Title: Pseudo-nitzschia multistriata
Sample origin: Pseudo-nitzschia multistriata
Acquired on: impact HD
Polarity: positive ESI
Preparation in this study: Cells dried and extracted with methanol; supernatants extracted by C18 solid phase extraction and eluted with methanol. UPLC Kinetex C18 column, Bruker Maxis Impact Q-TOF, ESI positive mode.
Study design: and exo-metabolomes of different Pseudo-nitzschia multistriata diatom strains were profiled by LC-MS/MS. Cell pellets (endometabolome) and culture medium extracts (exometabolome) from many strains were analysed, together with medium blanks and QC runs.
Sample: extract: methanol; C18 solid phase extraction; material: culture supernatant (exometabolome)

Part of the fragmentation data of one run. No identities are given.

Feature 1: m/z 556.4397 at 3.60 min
89.0163; 544 / 90.0196; 40 / 133.0507; 1000 / 177.0837; 413 / 221.1158; 80 / 239.1282; 44 / 283.1605; 54 / 327.1855; 85 / 371.2170; 354 / 372.2240; 51

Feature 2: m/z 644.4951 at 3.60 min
89.0153; 524 / 105.0305; 154 / 118.0110; 1000 / 133.0506; 999 / 147.0464; 141 / 177.0852; 385 / 189.1014; 150 / 221.1204; 182 / 319.2124; 166 / 327.2372; 174 / 343.1165; 245 / 345.2271; 163 / 346.2026; 289 / 459.2758; 418 / 641.3585; 388 / 641.4107; 440 / 642.3535; 259 / 642.4241; 213

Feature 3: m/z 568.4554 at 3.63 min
102.0506; 90 / 123.0794; 159 / 311.2796; 298 / 312.2833; 68 / 368.3410; 1000 / 369.3447; 213 / 394.3568; 47 / 568.4558; 207

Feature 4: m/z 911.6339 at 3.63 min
89.0164; 16 / 90.0188; 5 / 117.0511; 12 / 133.0498; 20 / 175.1039; 10 / 177.0827; 14 / 221.1110; 6 / 233.1522; 5 / 463.2676; 6 / 495.2551; 6 / 891.6226; 7 / 908.6617; 11 / 909.4222; 6 / 909.6198; 98 / 911.6338; 1000

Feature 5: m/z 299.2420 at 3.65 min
67.0047; 269 / 81.0244; 554 / 83.0393; 240 / 85.0579; 246 / 91.0110; 267 / 93.0267; 476 / 95.0429; 1000 / 105.0296; 279 / 107.0466; 233 / 109.0616; 600 / 113.0567; 345 / 121.0639; 603 / 127.0745; 337 / 133.0654; 284 / 135.0804; 369 / 137.0975; 255 / 147.0844; 292 / 163.1169; 221

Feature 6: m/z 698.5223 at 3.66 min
104.0662; 235 / 105.0700; 12 / 132.0668; 85 / 133.0512; 11 / 178.0780; 17 / 375.2380; 10 / 498.3763; 13 / 695.4837; 24 / 696.4954; 11 / 698.5231; 1000

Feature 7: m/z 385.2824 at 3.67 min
95.0431; 22 / 107.0462; 24 / 119.0471; 38 / 123.0815; 29 / 133.0661; 26 / 137.0979; 23 / 143.0503; 19 / 214.2310; 38 / 221.0642; 30 / 274.1207; 20 / 296.3164; 33 / 341.2393; 25 / 343.1187; 18 / 369.2314; 20 / 382.4299; 134 / 383.2448; 27 / 383.4355; 118 / 385.2824; 1000

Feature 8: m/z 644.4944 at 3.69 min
85.0566; 81 / 89.0163; 630 / 113.0926; 68 / 117.0527; 92 / 118.0119; 273 / 133.0507; 1000 / 134.0542; 64 / 169.1656; 142 / 177.0837; 477 / 213.1965; 108 / 221.1148; 135 / 257.2281; 143 / 301.2576; 135 / 321.2259; 106 / 459.2723; 78 / 627.4692; 155 / 642.4529; 79 / 644.4896; 190

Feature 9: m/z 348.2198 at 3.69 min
91.0100; 40 / 117.0321; 55 / 119.0478; 1000 / 120.0506; 81 / 132.0574; 130 / 133.0653; 95 / 145.0669; 74 / 200.1182; 265

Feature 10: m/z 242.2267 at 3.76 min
74.0130; 182 / 102.0521; 32 / 126.9351; 34 / 133.0642; 45 / 135.0830; 44 / 181.0676; 53 / 200.2098; 134 / 242.2255; 1000

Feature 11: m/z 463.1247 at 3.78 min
167.0246; 79 / 207.0079; 55 / 223.0403; 569 / 224.0409; 97 / 225.0202; 821 / 226.0210; 168 / 227.0161; 94 / 281.0331; 106 / 283.0135; 92 / 284.9939; 128 / 297.0656; 46 / 299.0457; 1000 / 300.0466; 292 / 301.0439; 172 / 355.0563; 72

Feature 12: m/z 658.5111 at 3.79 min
86.9981; 47 / 89.0155; 363 / 109.0632; 86 / 117.0519; 67 / 133.0506; 1000 / 134.0528; 73 / 146.0467; 89 / 147.0489; 46 / 177.0823; 335 / 183.1842; 52 / 186.0852; 54 / 221.1158; 119 / 239.1258; 53 / 355.2693; 69 / 420.2589; 49 / 459.2727; 170 / 655.3901; 73 / 656.3726; 55

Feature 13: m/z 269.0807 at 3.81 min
184.0065; 46 / 197.0159; 56 / 212.0047; 76 / 213.0127; 518 / 214.0156; 78 / 225.0135; 162 / 226.0211; 121 / 239.0316; 67 / 240.0385; 164 / 241.0469; 1000 / 242.0500; 154 / 243.0444; 41 / 253.0480; 81 / 254.0554; 59 / 269.0808; 708

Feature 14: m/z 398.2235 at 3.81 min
148.9903; 1000 / 149.9941; 56 / 217.0809; 69 / 224.0479; 51 / 239.0731; 81 / 240.0809; 500 / 241.0834; 81 / 250.0650; 54 / 252.0459; 104 / 266.0609; 133 / 267.0695; 196 / 268.0778; 280 / 269.0823; 61 / 296.1103; 75 / 314.1222; 54 / 354.1553; 44 / 369.1837; 69 / 398.2225; 463

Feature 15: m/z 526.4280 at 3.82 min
85.0568; 62 / 89.0158; 525 / 107.0298; 52 / 133.0506; 1000 / 134.0554; 131 / 177.0842; 320 / 178.0876; 55 / 183.1823; 99 / 195.0968; 56 / 221.1164; 52 / 239.1280; 83 / 283.1608; 74 / 327.1863; 295 / 328.1896; 67 / 509.4015; 63 / 523.5992; 44 / 524.3433; 75 / 524.8412; 49

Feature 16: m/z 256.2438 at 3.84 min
71.0007; 11 / 74.0128; 21 / 83.0404; 14 / 88.0314; 109 / 91.0099; 10 / 95.0451; 11 / 100.0347; 10 / 102.0501; 70 / 111.0406; 11 / 116.0691; 22 / 130.0853; 45 / 137.0604; 20 / 144.1043; 21 / 149.1033; 18 / 158.1222; 22 / 167.0530; 11 / 186.1601; 19 / 256.2438; 1000

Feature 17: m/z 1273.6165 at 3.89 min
581.2421; 223 / 582.2467; 72 / 637.3062; 1000 / 638.3090; 450 / 639.3162; 75 / 659.2908; 57

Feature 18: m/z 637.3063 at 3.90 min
147.0839; 68 / 239.0246; 81 / 337.0106; 333 / 341.1974; 70 / 365.1825; 70 / 393.0764; 410 / 469.1119; 106 / 473.1759; 191 / 525.1776; 402 / 526.1810; 145 / 581.2417; 1000 / 582.2442; 383 / 583.2491; 70 / 621.3054; 169 / 633.4567; 95 / 634.4585; 731 / 635.4623; 265 / 637.3053; 204

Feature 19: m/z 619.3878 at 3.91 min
189.1004; 143 / 217.0983; 168 / 249.1276; 101 / 277.1251; 105 / 309.1537; 100 / 331.9401; 95 / 393.9612; 136 / 413.9697; 107 / 415.9658; 144 / 433.1451; 191 / 455.9807; 180 / 475.9883; 198 / 477.9836; 431 / 540.0027; 1000 / 558.0131; 329 / 565.2484; 201 / 617.4169; 78 / 617.4626; 74

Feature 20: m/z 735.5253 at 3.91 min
133.0525; 27 / 141.0190; 34 / 179.0808; 32 / 184.0455; 105 / 201.0647; 203 / 225.1209; 25 / 237.0905; 33 / 259.1120; 36 / 375.2069; 27 / 383.2703; 39 / 405.2497; 30 / 451.3077; 36 / 597.2826; 29 / 732.4638; 28 / 732.5182; 43 / 733.3601; 29 / 733.5103; 490 / 735.5254; 1000

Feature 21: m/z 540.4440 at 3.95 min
85.0562; 70 / 89.0162; 710 / 90.0196; 42 / 117.0526; 48 / 133.0503; 1000 / 177.0834; 483 / 197.2001; 87 / 221.1149; 63 / 239.1278; 44 / 241.2324; 70 / 282.2636; 43 / 283.1565; 55 / 285.2633; 82 / 327.1862; 205 / 329.2941; 45 / 523.4180; 165 / 537.2454; 259 / 538.2507; 175

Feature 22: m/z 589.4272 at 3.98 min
101.0180; 41 / 115.0377; 70 / 116.0319; 64 / 123.0063; 46 / 123.0777; 40 / 133.0291; 46 / 139.0413; 40 / 177.0960; 109 / 209.0571; 52 / 251.1048; 138 / 263.1461; 78 / 269.1263; 45 / 558.0078; 66 / 586.3947; 123 / 586.4406; 42 / 587.4112; 233 / 587.5446; 45 / 589.4282; 1000

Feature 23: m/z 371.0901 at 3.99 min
72.9990; 228 / 91.0136; 186 / 167.0248; 154 / 169.0052; 74 / 225.0188; 64 / 266.9803; 228 / 267.9819; 63 / 268.9596; 340 / 269.9607; 80 / 283.0135; 142 / 284.9923; 1000 / 285.9925; 236 / 286.9909; 127 / 299.0455; 585 / 300.0463; 147 / 301.0427; 77 / 303.0044; 278 / 369.2864; 905

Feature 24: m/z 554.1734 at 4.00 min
72.9989; 145 / 223.0405; 974 / 224.0405; 176 / 225.0203; 749 / 226.0212; 156 / 281.0337; 106 / 284.9929; 668 / 285.9905; 144 / 299.0455; 1000 / 300.0464; 287 / 301.0421; 126 / 303.0041; 148 / 355.0574; 850 / 356.0589; 313 / 357.0568; 177 / 359.0188; 93 / 371.0908; 153 / 373.0722; 126

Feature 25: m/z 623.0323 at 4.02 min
125.9549; 39 / 289.9266; 53 / 331.9396; 91 / 333.9361; 40 / 351.9478; 70 / 353.9433; 40 / 393.9610; 189 / 413.9691; 144 / 415.9644; 137 / 455.9805; 157 / 457.9758; 52 / 475.9880; 202 / 477.9832; 354 / 540.0032; 941 / 541.0070; 123 / 558.0135; 343 / 559.0189; 41 / 623.0319; 1000

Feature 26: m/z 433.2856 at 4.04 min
87.0007; 52 / 109.0603; 55 / 121.0636; 59 / 123.0034; 50 / 123.0408; 43 / 141.0928; 49 / 148.9903; 133 / 151.0764; 48 / 153.0559; 48 / 155.0362; 54 / 233.1368; 50 / 283.2418; 46 / 302.0299; 41 / 321.1908; 66 / 375.3121; 109 / 431.2957; 101 / 431.3406; 134 / 433.2841; 1000

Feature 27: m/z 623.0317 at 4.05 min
289.9250; 51 / 331.9384; 94 / 351.9474; 80 / 373.9519; 47 / 393.9606; 195 / 413.9681; 115 / 415.9644; 140 / 455.9810; 173 / 457.9764; 65 / 475.9883; 224 / 477.9837; 351 / 478.9820; 42 / 540.0024; 1000 / 541.0048; 126 / 558.0145; 329 / 559.0171; 40 / 623.0318; 965

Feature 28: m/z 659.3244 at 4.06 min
115.0375; 66 / 119.0476; 9 / 123.0437; 12 / 133.0515; 11 / 183.1474; 31 / 221.0882; 8 / 229.1195; 24 / 236.1302; 8 / 355.2030; 9 / 377.2075; 8 / 439.1929; 9 / 495.2646; 15 / 551.3251; 16 / 639.3497; 15 / 656.5111; 12 / 657.3692; 19 / 657.4566; 133 / 659.3254; 1000

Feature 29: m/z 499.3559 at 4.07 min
109.0618; 76 / 117.0303; 42 / 119.0476; 56 / 121.0268; 39 / 123.0023; 41 / 123.0430; 46 / 133.0275; 42 / 137.0260; 41 / 172.0848; 47 / 186.0838; 43 / 227.1054; 40 / 439.3084; 60 / 443.3344; 41 / 445.3595; 46 / 497.2547; 48 / 497.3349; 48 / 497.3708; 61 / 499.3561; 1000

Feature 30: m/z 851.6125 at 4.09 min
115.0718; 5 / 173.1250; 6 / 186.0840; 6 / 377.2238; 6 / 457.1241; 11 / 848.5002; 7 / 849.5955; 87 / 851.6120; 1000

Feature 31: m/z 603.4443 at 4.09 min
86.9995; 11 / 89.0164; 33 / 117.0320; 22 / 121.0277; 10 / 133.0496; 41 / 177.0864; 37 / 207.0796; 14 / 221.1146; 12 / 224.1224; 28 / 263.1441; 26 / 333.1710; 11 / 377.2004; 23 / 421.2298; 12 / 600.4094; 12 / 600.4465; 31 / 601.3641; 10 / 601.4434; 57 / 603.4432; 1000

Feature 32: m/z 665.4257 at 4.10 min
95.0452; 28 / 115.0468; 45 / 124.0473; 38 / 137.0223; 33 / 186.0848; 36 / 199.1088; 39 / 225.0890; 70 / 343.1192; 27 / 439.1953; 40 / 495.2585; 168 / 496.2680; 53 / 551.3210; 78 / 552.3307; 42 / 607.3929; 60 / 662.4218; 33 / 662.4907; 54 / 663.4306; 351 / 665.4254; 1000

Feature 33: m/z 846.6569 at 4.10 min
115.0362; 123 / 115.0747; 400 / 117.0522; 181 / 145.0656; 174 / 173.1241; 1000 / 183.1467; 138 / 193.0595; 160 / 215.1080; 130 / 285.1255; 124 / 293.1529; 142 / 297.1173; 148 / 395.1618; 130 / 437.3172; 215 / 447.2988; 132 / 559.4254; 119 / 843.5356; 215 / 844.6248; 158 / 846.6520; 180

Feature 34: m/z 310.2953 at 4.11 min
69.0211; 282 / 81.0244; 235 / 83.0400; 497 / 93.0271; 363 / 97.0221; 312 / 97.0585; 542 / 100.0340; 392 / 107.0456; 294 / 109.0613; 353 / 111.0408; 234 / 111.0773; 247 / 114.0527; 403 / 121.0639; 348 / 125.0596; 289 / 135.0817; 404 / 149.0994; 396 / 163.1183; 266 / 310.2953; 1000

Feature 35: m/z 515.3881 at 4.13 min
85.0553; 50 / 89.0149; 156 / 133.0511; 124 / 149.1004; 63 / 177.0842; 103 / 181.0606; 65 / 186.0882; 78 / 195.0692; 64 / 197.0556; 49 / 237.0913; 65 / 256.2446; 53 / 267.0970; 60 / 377.2111; 94 / 419.2282; 60 / 454.3607; 157 / 512.3511; 54 / 513.3771; 535 / 515.3874; 1000

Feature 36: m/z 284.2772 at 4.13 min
83.0390; 35 / 86.0170; 24 / 91.0098; 23 / 93.0262; 56 / 95.0438; 32 / 102.0506; 60 / 109.0605; 47 / 110.0309; 32 / 111.0422; 41 / 111.0780; 30 / 113.0182; 21 / 119.0487; 39 / 121.0619; 26 / 123.0427; 35 / 125.0582; 28 / 149.0994; 22 / 181.1297; 24 / 284.2778; 1000

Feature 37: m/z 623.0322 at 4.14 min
287.9300; 41 / 289.9256; 53 / 329.9423; 40 / 331.9410; 81 / 351.9478; 59 / 393.9609; 183 / 395.9597; 41 / 413.9668; 125 / 415.9621; 148 / 455.9793; 173 / 457.9784; 60 / 475.9883; 190 / 477.9836; 340 / 478.9829; 46 / 540.0029; 891 / 541.0031; 104 / 558.0148; 320 / 623.0325; 1000

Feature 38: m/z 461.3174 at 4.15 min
81.0251; 7 / 109.0615; 7 / 121.0629; 6 / 123.0075; 7 / 155.0383; 19 / 156.0439; 8 / 181.0918; 19 / 225.0188; 6 / 230.1048; 5 / 321.1903; 21 / 322.1923; 7 / 335.1696; 41 / 336.1721; 8 / 337.1840; 5 / 402.2179; 6 / 458.3511; 7 / 459.2912; 13 / 461.3181; 1000

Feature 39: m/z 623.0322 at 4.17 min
186.0864; 108 / 284.2785; 57 / 289.9247; 84 / 331.9396; 95 / 351.9485; 57 / 353.9451; 45 / 393.9596; 195 / 413.9648; 114 / 415.9637; 125 / 455.9810; 134 / 457.9774; 65 / 475.9879; 192 / 477.9838; 324 / 478.9856; 42 / 540.0034; 957 / 541.0084; 123 / 558.0134; 307 / 623.0311; 1000

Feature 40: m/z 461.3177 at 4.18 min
109.0227; 5 / 123.0042; 5 / 141.0943; 5 / 155.0387; 12 / 181.0927; 7 / 321.1902; 40 / 335.1703; 40 / 458.2515; 5 / 459.2834; 9 / 461.3178; 1000

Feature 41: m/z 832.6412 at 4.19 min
85.0574; 232 / 89.0156; 889 / 99.0775; 249 / 117.0536; 181 / 127.1128; 187 / 131.0323; 190 / 133.0501; 1000 / 177.0841; 560 / 253.0812; 184 / 311.1340; 161 / 357.3233; 240 / 397.1757; 167 / 461.3199; 922 / 463.3319; 342 / 749.5486; 317 / 750.5455; 163 / 829.4594; 174 / 832.6392; 229

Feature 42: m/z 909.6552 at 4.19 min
907.6407; 783 / 909.6541; 1000

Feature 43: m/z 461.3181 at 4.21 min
97.0225; 7 / 123.0762; 7 / 155.0394; 5 / 181.0913; 12 / 321.1903; 54 / 322.1928; 9 / 335.1683; 34 / 336.1722; 8 / 445.2554; 6 / 458.2437; 6 / 459.2750; 9 / 459.3167; 11 / 461.3181; 1000

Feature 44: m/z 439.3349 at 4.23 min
81.0252; 113 / 85.0197; 65 / 109.0259; 125 / 109.0614; 79 / 116.0328; 57 / 123.0431; 50 / 123.0798; 192 / 127.0381; 159 / 141.0931; 1000 / 142.0975; 63 / 151.0761; 50 / 155.0389; 430 / 156.0411; 50 / 173.0482; 61 / 256.2778; 88 / 295.1297; 51 / 357.1366; 83 / 437.2330; 239

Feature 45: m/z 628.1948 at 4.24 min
72.9990; 99 / 167.0254; 123 / 223.0405; 561 / 224.0417; 132 / 225.0203; 353 / 284.9924; 496 / 285.9930; 130 / 299.0457; 683 / 300.0465; 182 / 301.0438; 102 / 303.0048; 99 / 355.0577; 1000 / 356.0588; 365 / 357.0566; 203 / 359.0168; 330 / 360.0163; 109 / 371.0900; 164 / 373.0736; 84

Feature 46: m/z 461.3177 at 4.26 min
141.0928; 38 / 142.0975; 6 / 181.0907; 13 / 195.0358; 7 / 321.1892; 152 / 322.1941; 27 / 335.1678; 30 / 458.3548; 7 / 459.3206; 10 / 459.3644; 9 / 461.3181; 1000

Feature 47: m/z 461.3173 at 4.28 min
123.0422; 9 / 123.0801; 10 / 141.0927; 37 / 195.0355; 11 / 321.1905; 222 / 322.1923; 60 / 323.1928; 9 / 335.1715; 34 / 459.2418; 13 / 459.3262; 23 / 459.3671; 10 / 461.3181; 1000

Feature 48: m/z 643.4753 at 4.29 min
115.0495; 88 / 145.0641; 76 / 179.0372; 59 / 181.0554; 104 / 200.2127; 87 / 207.1010; 57 / 221.0618; 71 / 223.0735; 57 / 313.1337; 59 / 329.1371; 55 / 343.1178; 85 / 367.1914; 65 / 369.1732; 95 / 640.4440; 143 / 641.3202; 76 / 641.3885; 145 / 641.4526; 291 / 643.4759; 1000

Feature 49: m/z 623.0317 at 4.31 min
269.9194; 43 / 289.9272; 52 / 331.9392; 84 / 351.9478; 76 / 373.9525; 45 / 393.9594; 147 / 413.9677; 113 / 415.9638; 101 / 455.9797; 163 / 457.9736; 39 / 475.9890; 160 / 477.9844; 317 / 540.0026; 875 / 541.0052; 101 / 558.0137; 243 / 559.0181; 41 / 623.0321; 1000

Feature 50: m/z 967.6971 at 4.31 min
173.1242; 21 / 259.1625; 12 / 965.6783; 78 / 967.6985; 1000

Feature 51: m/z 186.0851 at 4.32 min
81.0231; 44 / 82.0197; 135 / 86.0164; 46 / 86.0511; 46 / 100.0340; 54 / 130.0481; 30 / 186.0847; 1000

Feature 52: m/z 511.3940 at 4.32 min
116.0290; 70 / 123.0068; 243 / 123.0435; 132 / 179.0772; 86 / 181.0490; 74 / 237.0894; 80 / 239.0684; 80 / 239.1418; 69 / 251.1000; 83 / 253.1281; 82 / 255.1028; 74 / 281.1181; 125 / 307.1399; 62 / 325.1570; 67 / 508.3336; 68 / 509.2500; 172 / 509.3757; 326 / 511.3923; 1000

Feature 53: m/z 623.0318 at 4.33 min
287.9295; 37 / 289.9283; 48 / 311.9332; 40 / 331.9403; 86 / 333.9371; 42 / 351.9481; 58 / 393.9595; 190 / 413.9687; 112 / 415.9644; 117 / 455.9803; 124 / 457.9750; 61 / 475.9867; 203 / 477.9842; 332 / 478.9801; 54 / 540.0028; 906 / 541.0054; 115 / 558.0137; 277 / 623.0323; 1000

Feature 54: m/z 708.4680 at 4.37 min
89.0157; 148 / 133.0499; 260 / 144.0457; 106 / 166.0611; 55 / 177.0827; 50 / 181.0508; 47 / 221.1109; 53 / 329.1442; 62 / 371.1547; 71 / 391.1976; 49 / 462.3261; 72 / 664.4496; 116 / 665.4475; 49 / 705.3838; 138 / 705.5073; 196 / 706.3828; 52 / 706.5052; 99 / 708.4661; 1000

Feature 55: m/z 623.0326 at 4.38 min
289.9280; 53 / 331.9391; 112 / 351.9455; 71 / 353.9427; 54 / 393.9613; 178 / 413.9685; 119 / 415.9633; 154 / 455.9797; 144 / 457.9757; 59 / 475.9892; 173 / 477.9850; 356 / 540.0020; 970 / 541.0085; 116 / 558.0165; 306 / 620.4132; 72 / 620.9130; 57 / 621.4181; 77 / 623.0311; 1000

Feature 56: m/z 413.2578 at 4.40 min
83.0391; 35 / 119.0472; 29 / 123.0789; 42 / 137.0624; 44 / 151.1137; 45 / 154.0880; 32 / 163.1160; 39 / 170.9729; 112 / 188.9889; 241 / 223.0745; 30 / 301.1252; 460 / 302.1276; 104 / 312.3089; 32 / 371.1505; 119 / 411.1935; 30 / 411.3405; 77 / 411.4649; 56 / 413.2590; 1000

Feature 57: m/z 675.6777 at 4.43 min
97.0591; 57 / 109.0613; 40 / 111.0776; 41 / 128.0703; 45 / 135.0821; 51 / 149.0993; 47 / 303.2891; 148 / 321.3008; 266 / 322.3040; 65 / 338.3287; 1000 / 339.3318; 233

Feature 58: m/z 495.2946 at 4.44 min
116.0316; 76 / 124.0412; 86 / 133.0506; 120 / 137.0612; 136 / 153.0206; 79 / 169.0555; 110 / 181.0559; 96 / 193.0572; 140 / 209.0527; 191 / 235.1053; 90 / 237.0903; 151 / 275.1426; 96 / 307.1042; 89 / 307.1376; 117 / 435.3356; 77 / 493.2310; 86 / 493.3071; 357 / 495.2953; 1000

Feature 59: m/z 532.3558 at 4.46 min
123.0060; 39 / 133.0536; 113 / 177.0819; 64 / 197.0559; 46 / 221.1147; 32 / 239.1293; 34 / 253.0840; 42 / 307.0988; 37 / 333.1702; 40 / 361.1803; 40 / 363.1623; 47 / 417.2469; 91 / 419.2159; 32 / 525.2862; 58 / 526.2816; 32 / 529.4183; 59 / 530.4013; 73 / 532.3564; 1000

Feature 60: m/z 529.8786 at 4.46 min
89.0159; 249 / 133.0515; 340 / 137.0604; 90 / 166.0625; 111 / 177.0838; 266 / 186.0876; 96 / 221.1149; 109 / 237.0852; 95 / 283.1637; 96 / 333.1750; 104 / 361.1794; 121 / 377.2073; 121 / 417.2466; 139 / 473.3929; 98 / 525.2858; 162 / 527.2350; 119 / 527.2820; 109 / 527.3873; 1000

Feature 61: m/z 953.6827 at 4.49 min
89.0156; 35 / 90.0191; 8 / 115.0366; 9 / 131.0351; 13 / 133.0495; 30 / 134.0556; 10 / 175.0684; 10 / 177.0831; 20 / 178.0855; 9 / 209.0935; 8 / 221.1226; 8 / 529.4534; 8 / 865.6334; 36 / 866.6098; 10 / 866.6590; 16 / 949.7316; 14 / 950.7422; 16 / 953.6813; 1000

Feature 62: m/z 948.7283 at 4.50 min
85.0555; 181 / 86.9979; 175 / 89.0145; 325 / 97.0596; 128 / 117.0527; 185 / 133.0509; 1000 / 177.0852; 500 / 195.0742; 112 / 253.2652; 135 / 265.1450; 214 / 341.3337; 225 / 385.3573; 149 / 411.2331; 106 / 475.2166; 108 / 865.6253; 727 / 866.6251; 452 / 867.6314; 109 / 948.7278; 402

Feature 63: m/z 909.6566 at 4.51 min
87.0003; 8 / 89.0167; 14 / 123.0048; 5 / 133.0506; 27 / 134.0557; 6 / 177.0851; 7 / 178.0873; 6 / 221.1165; 7 / 369.1699; 6 / 427.2403; 6 / 563.3721; 10 / 821.5986; 12 / 822.6068; 7 / 906.6245; 8 / 906.7089; 8 / 907.6264; 8 / 909.6557; 1000

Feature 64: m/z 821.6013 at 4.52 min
89.0154; 6 / 133.0509; 12 / 177.0819; 5 / 818.6539; 5 / 821.6008; 1000

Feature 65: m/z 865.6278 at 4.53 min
89.0160; 21 / 117.0536; 8 / 133.0504; 8 / 134.0530; 7 / 177.0846; 14 / 237.0869; 6 / 293.1154; 6 / 427.2395; 30 / 428.2428; 15 / 563.3712; 28 / 564.3831; 13 / 565.3796; 7 / 777.5779; 20 / 778.5761; 11 / 861.6917; 8 / 862.6755; 10 / 863.6046; 11 / 865.6288; 1000

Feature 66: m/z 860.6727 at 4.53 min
89.0154; 499 / 117.0500; 195 / 133.0505; 1000 / 177.0841; 751 / 193.0589; 115 / 221.1114; 130 / 297.2998; 159 / 342.3258; 144 / 403.1903; 176 / 427.2382; 347 / 443.2390; 125 / 472.2393; 120 / 563.3696; 301 / 777.5744; 772 / 778.5803; 279 / 843.6561; 178 / 858.5679; 121 / 860.6713; 290

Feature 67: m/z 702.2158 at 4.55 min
167.0254; 147 / 223.0405; 461 / 224.0416; 89 / 225.0203; 237 / 284.9926; 360 / 285.9931; 84 / 297.0665; 100 / 299.0457; 613 / 300.0464; 151 / 301.0445; 82 / 355.0577; 1000 / 356.0586; 321 / 357.0558; 195 / 359.0168; 565 / 360.0169; 167 / 361.0152; 100 / 371.0902; 211 / 429.0812; 198

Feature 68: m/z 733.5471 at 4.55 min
733.5467; 1000

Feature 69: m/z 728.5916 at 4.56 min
85.0564; 88 / 89.0159; 547 / 97.0587; 62 / 117.0532; 113 / 133.0501; 1000 / 134.0535; 72 / 141.1295; 81 / 177.0838; 451 / 221.1154; 119 / 253.2693; 59 / 341.3308; 113 / 359.0168; 66 / 459.2741; 121 / 685.4381; 145 / 686.4400; 57 / 711.5614; 175 / 712.5674; 55 / 728.5917; 228

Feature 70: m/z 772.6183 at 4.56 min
71.0372; 205 / 89.0156; 442 / 117.0513; 184 / 127.1138; 146 / 133.0501; 1000 / 177.0816; 456 / 181.0569; 138 / 184.0445; 395 / 209.0563; 183 / 221.1145; 144 / 341.3286; 159 / 487.3036; 146 / 499.2003; 187 / 635.3405; 236 / 689.5176; 532 / 690.5164; 197 / 770.5473; 141 / 772.6166; 207

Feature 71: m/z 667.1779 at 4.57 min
167.0252; 275 / 225.0206; 160 / 239.0729; 393 / 284.9947; 200 / 299.0463; 165 / 341.0050; 129 / 355.0605; 246 / 359.0166; 877 / 359.1024; 123 / 360.0179; 378 / 361.0123; 218 / 429.0808; 227 / 496.2632; 149 / 527.2980; 506 / 528.3022; 1000 / 529.2973; 280 / 664.4284; 293 / 665.4556; 264

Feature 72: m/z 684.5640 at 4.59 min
89.0158; 866 / 95.0430; 303 / 133.0508; 1000 / 177.0640; 328 / 177.0829; 548 / 265.0870; 411 / 267.0971; 346 / 284.9919; 301 / 355.0565; 783 / 359.0173; 449 / 411.1524; 599 / 415.2429; 367 / 473.2860; 757 / 487.3019; 507 / 505.3201; 455 / 545.2902; 409 / 547.2811; 465 / 601.4696; 498

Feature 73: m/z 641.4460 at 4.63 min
121.0635; 250 / 149.0629; 586 / 177.0614; 376 / 181.0926; 277 / 201.1431; 138 / 209.0934; 458 / 227.1041; 221 / 255.1025; 191 / 287.1315; 194 / 427.2810; 158 / 441.2586; 331 / 459.3059; 304 / 473.2884; 1000 / 474.2896; 362 / 487.3035; 840 / 488.3106; 297 / 505.3155; 454 / 506.3174; 138

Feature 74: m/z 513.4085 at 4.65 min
93.0272; 16 / 116.0343; 16 / 123.0034; 29 / 181.0560; 25 / 193.0551; 22 / 195.0704; 16 / 209.0520; 18 / 223.0765; 20 / 237.0919; 17 / 251.1101; 28 / 255.1379; 21 / 511.2790; 21 / 511.3924; 370 / 513.4080; 1000
